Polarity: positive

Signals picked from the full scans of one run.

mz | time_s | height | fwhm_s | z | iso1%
634.572 | 916 | 3.8e1 | 6 | - | -
636.603 | 916 | 3.8e1 | 15 | - | -
588.509 | 916 | 3.6e1 | 8 | - | -
644.567 | 916 | 2.6e1 | 5 | - | -
243.880 | 917 | 7.3e1 | 3 | - | -
508.451 | 917 | 4.6e1 | 17 | - | -
560.480 | 917 | 4.0e1 | 5 | - | -
526.491 | 917 | 3.7e1 | 9 | - | -
506.432 | 917 | 2.6e1 | 5 | - | -
589.497 | 917 | 2.4e1 | 4 | - | -
167.981 | 917 | 1.8e1 | 3 | - | -
393.192 | 917 | 5.5e1 | 4 | - | -
505.224 | 917 | 4.6e1 | 9 | - | -
596.569 | 917 | 4.2e1 | 12 | - | -
632.558 | 917 | 3.8e1 | 5 | - | -
593.540 | 917 | 2.4e1 | 4 | - | -
571.436 | 917 | 2.4e1 | 5 | - | -
609.561 | 917 | 2.4e1 | 9 | - | -
511.474 | 917 | 2.2e1 | 3 | - | -
642.551 | 917 | 2.1e1 | 5 | - | -
504.422 | 917 | 1.9e1 | 5 | - | -
661.610 | 917 | 1.8e1 | 5 | - | -
494.436 | 918 | 3.9e1 | 13 | - | -
284.901 | 918 | 3.7e1 | 6 | - | -
484.453 | 918 | 3.1e1 | 4 | - | -
660.593 | 918 | 3.0e1 | 5 | - | -
799.450 | 918 | 2.7e1 | 4 | - | -
542.529 | 918 | 2.0e1 | 8 | - | -
357.285 | 918 | 4.0e1 | 5 | - | -
532.442 | 918 | 2.5e1 | 4 | - | -
967.468 | 918 | 1.8e1 | 5 | - | -
338.317 | 918 | 1.6e1 | 3 | - | -
569.562 | 918 | 1.4e1 | 4 | - | -
554.531 | 919 | 4.8e1 | 7 | - | -
441.294 | 919 | 4.5e1 | 4 | - | -
602.518 | 919 | 4.3e1 | 7 | - | -
630.541 | 919 | 3.2e1 | 7 | - | -
592.228 | 919 | 3.1e1 | 4 | - | -
617.542 | 919 | 2.8e1 | 9 | - | -
591.520 | 919 | 2.6e1 | 8 | - | -
521.449 | 919 | 2.4e1 | 4 | - | -
658.574 | 919 | 2.4e1 | 3 | - | -
492.431 | 919 | 1.8e1 | 3 | - | -
526.503 | 919 | 4.5e1 | 4 | - | -
624.592 | 919 | 3.9e1 | 6 | - | -
577.512 | 919 | 2.8e1 | 3 | - | -
619.556 | 919 | 2.8e1 | 4 | - | -
102.130 | 919 | 1.5e1 | 10 | - | -
538.498 | 920 | 6.8e1 | 14 | - | -
550.499 | 920 | 6.3e1 | 20 | - | -
552.507 | 920 | 6.2e1 | 7 | - | -
182.964 | 920 | 6.2e1 | 7 | - | -
578.524 | 920 | 5.2e1 | 10 | - | -
581.539 | 920 | 2.6e1 | 6 | - | -
621.564 | 920 | 2.2e1 | 4 | - | -
270.269 | 920 | 5.1e1 | 4 | - | -
245.871 | 920 | 4.3e1 | 14 | - | -
662.599 | 920 | 3.4e1 | 7 | - | -
630.559 | 920 | 3.4e1 | 6 | - | -
498.472 | 920 | 2.9e1 | 8 | - | -
535.467 | 920 | 2.2e1 | 10 | - | -
467.248 | 920 | 2.1e1 | 7 | - | -
313.893 | 920 | 1.9e1 | 10 | - | -
241.875 | 920 | 1.9e1 | 6 | - | -
536.479 | 921 | 7.3e1 | 14 | - | -
592.539 | 921 | 4.7e1 | 7 | - | -
551.494 | 921 | 2.7e1 | 6 | - | -
570.454 | 921 | 2.1e1 | 5 | - | -
125.976 | 921 | 1.5e1 | 3 | - | -
113.517 | 921 | 1.5e1 | 4 | - | -
520.454 | 921 | 5.1e1 | 4 | - | -
110.023 | 921 | 4.7e1 | 29 | - | -
101.512 | 921 | 4.2e1 | 43 | - | -
506.433 | 921 | 2.7e1 | 3 | - | -
688.622 | 921 | 2.4e1 | 4 | 1 | 64
101.969 | 921 | 1.4e1 | 8 | - | -
576.514 | 922 | 5.6e1 | 3 | - | -
564.502 | 922 | 5.5e1 | 6 | - | -
142.994 | 922 | 4.2e1 | 20 | - | -
546.467 | 922 | 3.5e1 | 20 | - | -
638.621 | 922 | 3.5e1 | 6 | - | -
337.257 | 922 | 1.9e1 | 7 | - | -
140.997 | 922 | 7.5e1 | 25 | - | -
608.561 | 922 | 4.7e1 | 7 | - | -
498.465 | 922 | 3.1e1 | 5 | - | -
138.981 | 922 | 2.9e1 | 16 | - | -
560.480 | 923 | 4.5e1 | 11 | - | -
632.570 | 923 | 4.3e1 | 6 | - | -
572.458 | 923 | 3.7e1 | 4 | - | -
614.523 | 923 | 3.4e1 | 9 | - | -
523.476 | 923 | 2.6e1 | 6 | - | -
480.404 | 923 | 2.5e1 | 5 | - | -
605.537 | 923 | 2.5e1 | 7 | - | -
515.326 | 923 | 2.5e1 | 4 | - | -
524.480 | 923 | 5.8e1 | 13 | - | -
660.598 | 923 | 4.0e1 | 3 | - | -
646.578 | 923 | 3.7e1 | 8 | - | -
600.510 | 923 | 2.7e1 | 7 | - | -
595.556 | 923 | 2.7e1 | 5 | - | -
676.613 | 923 | 2.5e1 | 4 | - | -
927.153 | 923 | 1.8e1 | 6 | - | -
508.454 | 924 | 5.3e1 | 13 | 1 | 36
284.901 | 924 | 3.8e1 | 6 | - | -
565.517 | 924 | 2.8e1 | 6 | - | -
561.469 | 924 | 2.5e1 | 5 | - | -
117.966 | 924 | 2.1e1 | 6 | - | -
241.880 | 924 | 2.0e1 | 10 | - | -
716.630 | 924 | 1.8e1 | 4 | - | -
571.431 | 924 | 1.4e1 | 8 | - | -
313.260 | 924 | 5.7e1 | 8 | - | -
610.570 | 924 | 5.2e1 | 6 | - | -
317.268 | 924 | 3.9e1 | 3 | - | -
245.877 | 924 | 3.2e1 | 11 | - | -
631.561 | 924 | 2.5e1 | 3 | - | -
100.965 | 924 | 2.2e1 | 4 | - | -
533.455 | 924 | 1.7e1 | 4 | - | -
698.619 | 924 | 1.5e1 | 4 | - | -
223.987 | 925 | 4.1e1 | 3 | - | -
674.610 | 925 | 3.2e1 | 8 | - | -
457.315 | 925 | 2.8e1 | 6 | - | -
167.985 | 925 | 1.6e1 | 4 | - | -
526.491 | 925 | 5.1e1 | 7 | 1 | 48
542.507 | 925 | 2.6e1 | 4 | - | -
103.962 | 925 | 2.5e1 | 19 | - | -
601.515 | 925 | 2.0e1 | 5 | - | -
574.491 | 926 | 5.7e1 | 13 | - | -
636.587 | 926 | 5.1e1 | 4 | - | -
583.563 | 926 | 2.5e1 | 7 | - | -
589.517 | 926 | 2.5e1 | 9 | - | -
649.600 | 926 | 2.4e1 | 8 | - | -
577.514 | 926 | 2.3e1 | 4 | - | -
561.489 | 926 | 2.1e1 | 6 | - | -
466.379 | 926 | 2.0e1 | 5 | - | -
612.605 | 926 | 1.6e1 | 6 | - | -
646.571 | 927 | 3.8e1 | 5 | - | -
506.432 | 927 | 2.9e1 | 6 | - | -
628.531 | 927 | 2.7e1 | 4 | - | -
508.237 | 927 | 2.6e1 | 8 | - | -
114.020 | 927 | 2.4e1 | 6 | - | -
704.638 | 927 | 2.0e1 | 12 | - | -
659.571 | 927 | 1.6e1 | 5 | - | -
550.500 | 927 | 7.3e1 | 9 | - | -
243.881 | 927 | 6.5e1 | 15 | - | -
568.536 | 927 | 5.0e1 | 4 | - | -
586.482 | 927 | 3.1e1 | 8 | 1 | 52
684.584 | 927 | 2.2e1 | 7 | - | -
571.454 | 927 | 2.2e1 | 4 | - | -
482.436 | 928 | 2.6e1 | 9 | - | -
661.594 | 928 | 2.5e1 | 10 | - | -
523.466 | 928 | 2.5e1 | 3 | - | -
514.499 | 928 | 2.3e1 | 7 | - | -
156.989 | 928 | 1.7e1 | 4 | - | -
182.963 | 929 | 6.4e1 | 14 | - | -
594.556 | 929 | 6.4e1 | 15 | - | -
576.502 | 929 | 6.3e1 | 7 | 1 | 47
520.453 | 929 | 3.5e1 | 4 | - | -
494.445 | 929 | 3.5e1 | 11 | - | -
605.539 | 929 | 2.7e1 | 7 | - | -
518.435 | 929 | 2.4e1 | 8 | - | -
500.486 | 929 | 2.0e1 | 8 | - | -
584.548 | 929 | 2.0e1 | 4 | - | -
455.249 | 929 | 1.8e1 | 5 | - | -
608.568 | 929 | 6.6e1 | 14 | - | -
554.516 | 929 | 6.4e1 | 4 | - | -
729.361 | 929 | 6.3e1 | 3 | - | -
186.979 | 929 | 5.8e1 | 10 | - | -
526.505 | 929 | 4.4e1 | 2 | - | -
624.589 | 929 | 4.2e1 | 7 | - | -
609.581 | 929 | 3.4e1 | 3 | - | -
651.604 | 929 | 2.2e1 | 4 | - | -
100.960 | 929 | 1.8e1 | 7 | - | -
496.451 | 930 | 3.7e1 | 4 | - | -
146.982 | 930 | 3.1e1 | 23 | - | -
643.568 | 930 | 2.1e1 | 4 | - | -
645.586 | 930 | 2.1e1 | 4 | - | -
313.887 | 930 | 1.7e1 | 3 | - | -
113.517 | 930 | 1.6e1 | 3 | - | -
102.511 | 930 | 1.4e1 | 7 | - | -
730.691 | 930 | 1.4e1 | 4 | - | -
101.510 | 930 | 3.1e1 | 7 | - | -
539.506 | 930 | 3.0e1 | 10 | - | -
480.417 | 930 | 2.4e1 | 5 | - | -
423.287 | 931 | 7.4e1 | 3 | - | -
463.272 | 931 | 4.7e1 | 3 | - | -
551.499 | 931 | 4.2e1 | 6 | - | -
553.508 | 931 | 3.5e1 | 15 | - | -
644.566 | 931 | 3.4e1 | 12 | - | -
607.547 | 931 | 3.2e1 | 4 | - | -
928.174 | 931 | 1.6e1 | 6 | - | -
552.513 | 931 | 7.9e1 | 13 | - | -
632.556 | 931 | 4.4e1 | 3 | - | -
110.023 | 931 | 4.1e1 | 15 | - | -
223.984 | 931 | 4.1e1 | 4 | - | -
563.499 | 931 | 3.0e1 | 3 | - | -
427.281 | 931 | 2.9e1 | 5 | - | -
542.527 | 931 | 2.7e1 | 3 | - | -
513.492 | 931 | 1.7e1 | 6 | - | -
498.464 | 932 | 3.6e1 | 4 | - | -
646.583 | 932 | 3.6e1 | 5 | - | -
579.532 | 932 | 3.4e1 | 11 | - | -
589.513 | 932 | 2.7e1 | 4 | - | -
511.465 | 932 | 2.5e1 | 5 | - | -
619.547 | 932 | 2.4e1 | 4 | - | -
555.528 | 932 | 2.3e1 | 5 | - | -
677.610 | 932 | 1.8e1 | 6 | - | -
716.648 | 932 | 1.7e1 | 9 | - | -
652.603 | 932 | 4.3e1 | 7 | - | -
574.490 | 932 | 4.3e1 | 4 | - | -
113.972 | 932 | 2.2e1 | 3 | - | -
631.549 | 933 | 2.5e1 | 4 | - | -
549.484 | 933 | 2.5e1 | 5 | - | -
528.525 | 933 | 1.9e1 | 5 | - | -
244.882 | 933 | 1.5e1 | 3 | - | -
546.463 | 933 | 3.9e1 | 8 | - | -
536.481 | 934 | 6.9e1 | 15 | - | -
618.552 | 934 | 4.9e1 | 20 | - | -
648.585 | 934 | 4.0e1 | 7 | - | -
577.518 | 934 | 2.9e1 | 3 | - | -
626.518 | 934 | 2.4e1 | 5 | - | -
656.560 | 934 | 2.4e1 | 6 | - | -
702.626 | 934 | 2.0e1 | 7 | - | -
100.964 | 934 | 1.8e1 | 11 | - | -
117.962 | 934 | 1.6e1 | 9 | - | -
593.533 | 934 | 3.9e1 | 4 | - | -
615.520 | 934 | 2.3e1 | 4 | - | -
541.505 | 934 | 2.3e1 | 4 | - | -
497.457 | 934 | 2.0e1 | 3 | - | -
494.789 | 934 | 1.5e1 | 4 | - | -
538.493 | 935 | 7.4e1 | 4 | - | -
634.580 | 935 | 5.5e1 | 8 | - | -
534.469 | 935 | 4.7e1 | 21 | - | -
510.469 | 935 | 4.6e1 | 5 | - | -
637.601 | 935 | 3.8e1 | 12 | - | -
658.567 | 935 | 3.1e1 | 10 | - | -
684.602 | 935 | 2.6e1 | 4 | - | -
245.872 | 935 | 2.3e1 | 5 | - | -
598.462 | 935 | 2.3e1 | 4 | - | -
927.146 | 935 | 2.1e1 | 8 | - | -
102.133 | 935 | 1.6e1 | 6 | - | -
103.965 | 935 | 1.6e1 | 6 | - | -
568.535 | 935 | 5.9e1 | 3 | - | -
642.548 | 935 | 3.0e1 | 4 | - | -
101.015 | 935 | 2.4e1 | 9 | - | -
691.653 | 935 | 2.4e1 | 5 | - | -
666.537 | 935 | 1.5e1 | 5 | - | -
732.682 | 935 | 1.4e1 | 4 | - | -
552.505 | 936 | 7.1e1 | 3 | - | -
338.321 | 936 | 5.3e1 | 3 | - | -
619.570 | 936 | 3.1e1 | 6 | - | -
623.581 | 936 | 3.0e1 | 4 | - | -
165.991 | 936 | 2.8e1 | 11 | - | -
138.983 | 936 | 2.4e1 | 5 | - | -
564.503 | 936 | 7.6e1 | 5 | - | -
592.531 | 936 | 7.4e1 | 9 | - | -
599.367 | 936 | 7.3e1 | 6 | - | -
590.521 | 936 | 6.8e1 | 22 | - | -
624.593 | 936 | 5.0e1 | 6 | - | -
383.245 | 936 | 4.8e1 | 5 | - | -
650.608 | 936 | 4.7e1 | 14 | - | -
664.628 | 936 | 3.6e1 | 8 | - | -
607.558 | 936 | 3.5e1 | 3 | - | -
633.367 | 936 | 3.4e1 | 3 | - | -
165.995 | 936 | 2.6e1 | 6 | - | -
547.454 | 936 | 2.0e1 | 3 | - | -
714.637 | 936 | 1.9e1 | 9 | - | -
717.635 | 936 | 1.4e1 | 5 | - | -
662.623 | 937 | 4.1e1 | 9 | - | -
628.527 | 937 | 3.4e1 | 8 | - | -
541.516 | 937 | 3.3e1 | 6 | - | -
615.370 | 937 | 3.1e1 | 4 | - | -
577.501 | 937 | 3.0e1 | 5 | - | -
527.504 | 937 | 2.7e1 | 8 | - | -
555.538 | 937 | 2.3e1 | 5 | - | -
181.118 | 937 | 1.9e1 | 5 | - | -
495.441 | 937 | 1.7e1 | 6 | - | -
782.504 | 937 | 4.2e1 | 12 | - | -
142.989 | 937 | 3.0e1 | 3 | - | -
453.757 | 937 | 2.3e1 | 4 | - | -
647.381 | 937 | 1.4e1 | 3 | - | -
616.539 | 938 | 5.9e1 | 11 | - | -
522.467 | 938 | 4.7e1 | 5 | - | -
658.583 | 938 | 3.7e1 | 3 | - | -
569.536 | 938 | 2.6e1 | 7 | - | -
932.547 | 938 | 2.5e1 | 3 | - | -
113.966 | 938 | 1.9e1 | 3 | - | -
564.512 | 938 | 8.0e1 | 16 | - | -
576.511 | 938 | 7.9e1 | 19 | - | -
520.457 | 938 | 4.5e1 | 4 | - | -
525.485 | 938 | 3.0e1 | 10 | - | -
427.279 | 938 | 2.6e1 | 6 | - | -
514.505 | 938 | 2.3e1 | 4 | - | -
158.961 | 938 | 1.4e1 | 6 | - | -
562.494 | 939 | 7.1e1 | 20 | 1 | 45
606.551 | 939 | 6.8e1 | 22 | - | -
588.509 | 939 | 5.4e1 | 23 | - | -
638.612 | 939 | 4.3e1 | 9 | - | -
611.582 | 939 | 3.2e1 | 4 | - | -
156.990 | 939 | 1.3e1 | 5 | - | -
608.563 | 939 | 6.1e1 | 5 | - | -
540.513 | 939 | 5.9e1 | 26 | - | -
632.567 | 939 | 5.1e1 | 5 | - | -
638.601 | 939 | 3.7e1 | 8 | - | -
688.624 | 939 | 3.7e1 | 5 | - | -
413.245 | 939 | 2.9e1 | 2 | - | -
727.663 | 939 | 1.6e1 | 4 | - | -
660.595 | 940 | 4.4e1 | 9 | - | -
494.439 | 940 | 3.5e1 | 5 | - | -
245.878 | 940 | 2.0e1 | 5 | - | -
419.290 | 940 | 1.7e1 | 5 | - | -
593.537 | 940 | 5.2e1 | 8 | - | -
498.468 | 940 | 3.9e1 | 6 | - | -
512.491 | 940 | 3.8e1 | 5 | - | -
614.522 | 940 | 3.4e1 | 7 | - | -
523.472 | 940 | 2.8e1 | 24 | - | -
765.406 | 940 | 2.4e1 | 4 | - | -
641.522 | 940 | 2.0e1 | 3 | - | -
530.437 | 940 | 1.5e1 | 4 | - | -
566.398 | 941 | 5.0e1 | 3 | - | -
545.311 | 941 | 4.6e1 | 3 | - | -
537.473 | 941 | 3.3e1 | 5 | - | -
637.590 | 941 | 3.3e1 | 7 | - | -
684.586 | 941 | 2.8e1 | 4 | - | -
706.664 | 941 | 2.2e1 | 4 | - | -
564.513 | 941 | 7.1e1 | 5 | - | -
932.538 | 941 | 3.7e1 | 7 | - | -
631.549 | 941 | 2.2e1 | 6 | - | -
600.512 | 942 | 3.0e1 | 3 | - | -
633.570 | 942 | 2.8e1 | 8 | - | -
704.639 | 942 | 2.8e1 | 5 | - | -
533.437 | 942 | 2.0e1 | 4 | - | -
480.411 | 942 | 1.7e1 | 6 | - | -
839.426 | 942 | 1.4e1 | 4 | - | -
365.254 | 942 | 6.5e1 | 5 | - | -
664.627 | 942 | 3.3e1 | 3 | - | -
520.451 | 942 | 3.3e1 | 5 | - | -
690.646 | 942 | 3.0e1 | 8 | - | -
284.905 | 942 | 2.4e1 | 5 | - | -
595.545 | 943 | 5.5e1 | 3 | - | -
611.574 | 943 | 3.1e1 | 3 | - | -
215.128 | 943 | 1.6e1 | 5 | - | -
622.584 | 944 | 6.5e1 | 20 | - | -
141.985 | 944 | 5.5e1 | 5 | - | -
676.614 | 944 | 4.8e1 | 8 | - | -
556.539 | 944 | 3.9e1 | 9 | - | -
686.603 | 944 | 3.7e1 | 5 | - | -
506.440 | 944 | 2.9e1 | 4 | - | -
145.955 | 944 | 2.8e1 | 10 | - | -
620.569 | 944 | 6.5e1 | 19 | 1 | 62
526.504 | 944 | 5.4e1 | 5 | - | -
782.511 | 944 | 5.3e1 | 9 | - | -
661.594 | 944 | 2.9e1 | 8 | - | -
482.442 | 944 | 2.7e1 | 7 | - | -
627.538 | 944 | 2.4e1 | 4 | - | -
528.517 | 944 | 2.4e1 | 6 | - | -
670.585 | 944 | 2.3e1 | 10 | - | -
524.480 | 945 | 6.5e1 | 12 | - | -
636.592 | 945 | 5.9e1 | 14 | - | -
648.593 | 945 | 5.7e1 | 13 | - | -
591.512 | 945 | 5.0e1 | 7 | - | -
600.374 | 945 | 3.6e1 | 5 | - | -
586.486 | 945 | 3.0e1 | 5 | - | -
536.478 | 945 | 6.6e1 | 3 | - | -
141.960 | 945 | 3.7e1 | 12 | - | -
496.456 | 945 | 3.5e1 | 15 | - | -
494.441 | 945 | 3.1e1 | 4 | - | -
542.529 | 945 | 3.1e1 | 5 | - | -
110.023 | 945 | 2.6e1 | 14 | - | -
716.627 | 945 | 2.3e1 | 5 | - | -
559.453 | 945 | 1.9e1 | 5 | - | -
682.563 | 945 | 1.9e1 | 3 | - | -
511.475 | 945 | 1.8e1 | 3 | - | -
103.963 | 945 | 1.5e1 | 4 | - | -
618.370 | 945 | 1.5e1 | 6 | - | -
576.505 | 946 | 8.0e1 | 6 | - | -
606.555 | 946 | 7.7e1 | 8 | - | -
143.962 | 946 | 6.8e1 | 25 | - | -
635.579 | 946 | 3.5e1 | 21 | - | -
647.577 | 946 | 2.9e1 | 4 | - | -
606.543 | 946 | 6.9e1 | 4 | - | -
616.530 | 946 | 5.5e1 | 3 | 1 | 62
624.587 | 946 | 5.3e1 | 14 | - | -
579.516 | 946 | 4.9e1 | 8 | - | -
666.625 | 946 | 4.0e1 | 5 | - | -
598.582 | 946 | 3.6e1 | 6 | - | -
654.568 | 946 | 2.8e1 | 5 | - | -
468.420 | 946 | 2.3e1 | 6 | - | -
545.441 | 946 | 1.6e1 | 6 | - | -
975.490 | 947 | 5.7e1 | 4 | - | -
393.192 | 947 | 3.9e1 | 6 | - | -
338.324 | 947 | 3.6e1 | 11 | - | -
413.238 | 947 | 3.4e1 | 4 | - | -
498.464 | 947 | 3.3e1 | 6 | - | -
518.433 | 947 | 2.8e1 | 10 | - | -
514.495 | 947 | 2.2e1 | 4 | - | -
583.555 | 947 | 2.2e1 | 5 | - | -
607.386 | 947 | 5.8e1 | 3 | - | -
975.476 | 947 | 5.5e1 | 3 | - | -
660.594 | 947 | 5.3e1 | 3 | - | -
560.471 | 947 | 5.1e1 | 5 | - | -
644.559 | 947 | 4.8e1 | 2 | - | -
